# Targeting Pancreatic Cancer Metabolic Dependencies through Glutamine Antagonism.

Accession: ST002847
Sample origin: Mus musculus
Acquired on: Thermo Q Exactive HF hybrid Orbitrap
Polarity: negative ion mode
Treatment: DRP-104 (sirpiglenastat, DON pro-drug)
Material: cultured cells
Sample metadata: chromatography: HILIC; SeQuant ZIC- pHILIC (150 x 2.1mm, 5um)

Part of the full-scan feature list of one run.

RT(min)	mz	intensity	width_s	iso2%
24.73	78.0259	9.2e4	29	-
24.73	111.2413	9.2e4	14	-
24.73	87.2641	9.1e4	14	-
24.73	78.0223	8.8e4	10	-
24.73	228.8056	8.2e4	31	-
24.73	161.9745	7.0e4	8	-
24.73	77.9904	6.8e4	23	-
24.73	216.6961	6.3e4	17	-
24.73	161.9508	5.6e4	33	-
24.76	78.0078	2.0e5	25	-
24.76	389.8758	1.9e5	16	-
24.76	225.9678	1.7e5	14	-
24.76	378.8848	1.6e5	29	-
24.76	78.0206	1.5e5	10	-
24.76	78.0333	1.5e5	20	-
24.76	121.9301	1.5e5	23	-
24.76	121.9503	1.5e5	23	-
24.76	78.0149	1.4e5	22	-
24.76	165.9723	1.4e5	19	-
24.76	205.9650	1.4e5	12	-
24.76	78.0326	1.3e5	27	-
24.76	121.9053	1.3e5	22	-
24.76	78.0240	1.2e5	27	-
24.76	121.9028	1.1e5	18	-
24.76	77.9962	1.0e5	29	-
24.76	121.9141	1.0e5	25	-
24.76	162.3260	9.7e4	24	-
24.76	156.9541	9.5e4	8	-
24.76	121.9530	9.2e4	27	-
24.76	481.8547	9.1e4	20	-
24.76	613.0667	8.7e4	22	-
24.76	121.9578	8.7e4	18	-
24.76	121.8907	7.7e4	24	-
24.76	78.0489	7.4e4	31	-
24.76	168.9605	6.9e4	35	-
24.79	844.7188	1.9e5	12	-
24.79	78.0506	1.9e5	12	-
24.79	121.9390	1.8e5	18	-
24.79	141.0070	1.7e5	41	-
24.79	78.0268	1.7e5	14	-
